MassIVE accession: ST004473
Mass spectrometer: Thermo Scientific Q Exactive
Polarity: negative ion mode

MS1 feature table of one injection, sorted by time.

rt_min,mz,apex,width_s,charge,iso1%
2.78,112.999,4.7e4,36,-,-
2.79,108.022,1.0e5,9,-,-
2.79,466.302,4.1e4,5,-,-
2.80,120.987,1.0e5,5,-,-
2.80,116.051,6.6e4,14,-,-
2.80,136.016,5.4e4,13,-,-
2.81,100.004,6.5e4,37,-,-
2.81,277.156,5.1e4,6,-,-
2.82,235.954,1.5e5,16,-,-
2.82,121.072,9.0e4,17,-,-
2.82,165.019,7.6e4,19,-,-
2.82,299.026,4.8e4,7,-,-
2.83,514.284,1.6e5,6,-,-
2.83,120.987,1.1e5,16,-,-
2.83,887.556,7.7e4,6,-,-
2.83,128.072,7.3e4,9,-,-
2.83,180.842,5.3e4,12,-,-
2.83,155.083,4.6e4,7,-,-
2.86,90.019,2.2e5,19,-,-
2.86,857.519,8.3e4,6,1,52
2.86,178.844,5.0e4,13,-,-
2.86,515.287,4.1e4,6,-,-
2.86,339.927,4.0e4,10,-,-
2.87,254.882,1.5e5,16,-,-
2.87,252.884,1.3e5,15,-,-
2.87,336.899,7.9e4,15,1,20
2.88,194.906,1.9e5,20,-,-
2.88,209.046,1.6e5,5,-,-
2.88,361.182,7.4e4,4,-,-
2.89,454.188,1.7e5,5,1,22
2.89,451.214,1.4e5,5,1,23
2.90,471.119,8.6e4,4,-,-
2.90,473.117,7.9e4,4,-,-
2.91,427.169,2.3e5,3,1,21
2.91,138.875,7.9e4,4,-,-
2.91,251.013,6.0e4,12,-,-
2.92,365.247,4.2e5,4,1,17
2.92,393.278,3.2e5,6,1,19
2.92,248.080,2.1e5,26,2,25
2.92,790.540,1.1e5,6,1,46
2.92,206.082,7.0e4,6,-,-
2.92,309.102,6.5e4,7,-,-
2.92,158.127,6.0e4,2,-,-
2.92,497.167,5.1e4,14,-,-
2.92,183.041,3.9e4,6,-,-
2.93,766.540,3.5e5,6,1,49
2.93,762.509,2.8e5,6,1,47
2.93,327.077,9.0e4,9,-,-
2.93,764.525,6.1e4,6,1,46
2.93,116.004,4.1e4,2,-,-
2.94,258.921,1.7e5,7,-,-
2.94,738.508,1.6e5,6,1,49
2.94,72.943,1.4e5,4,-,-
2.94,198.954,1.4e5,6,-,-
2.94,140.976,9.4e4,2,-,-
2.94,92.025,7.9e4,19,-,-
2.94,142.973,7.6e4,2,-,-
2.94,252.942,6.0e4,5,-,-
2.94,329.923,5.6e4,6,-,-
2.94,97.965,4.1e4,6,-,-
2.95,330.919,2.2e5,7,1,20
2.95,70.946,1.4e5,4,-,-
2.95,242.176,9.9e4,6,-,-
2.95,276.978,8.4e4,6,-,-
2.95,276.932,7.8e4,12,-,-
2.95,192.067,6.5e4,7,-,-
2.95,130.996,4.4e4,5,-,-
2.95,369.228,4.0e4,5,-,-
2.96,71.014,3.7e5,6,-,-
2.96,197.808,3.3e5,2,-,-
2.96,98.967,3.2e5,13,-,-
2.96,816.532,1.5e5,5,1,48
2.96,844.563,1.2e5,5,1,52
2.96,130.957,1.1e5,7,-,-
2.96,840.533,9.1e4,5,1,54
2.96,171.056,8.5e4,6,-,-
2.96,792.532,7.8e4,5,1,56
2.96,128.999,6.9e4,6,-,-
2.96,313.095,6.6e4,6,-,-
2.96,195.033,6.3e4,4,-,-
2.96,132.954,5.1e4,6,-,-
2.96,172.098,4.5e4,9,-,-
2.96,868.564,4.4e4,5,-,-
2.96,178.051,4.1e4,6,-,-
2.97,135.895,4.1e5,9,1,6
2.97,96.922,2.0e5,21,-,-
2.97,312.909,2.0e5,7,-,-
2.97,132.900,2.0e5,9,-,-
2.97,172.040,1.9e5,6,-,-
2.97,173.004,1.5e5,7,-,-
2.97,138.875,9.7e4,2,-,-
2.97,314.906,8.5e4,7,-,-
2.97,241.031,8.4e4,5,-,-
2.97,446.106,6.5e4,4,-,-
2.97,300.968,4.6e4,7,-,-
2.97,141.046,4.4e4,4,-,-
2.97,120.987,4.1e4,4,-,-
2.97,221.053,4.1e4,7,-,-
2.99,840.576,3.0e5,7,1,49
2.99,816.576,1.8e5,7,1,47
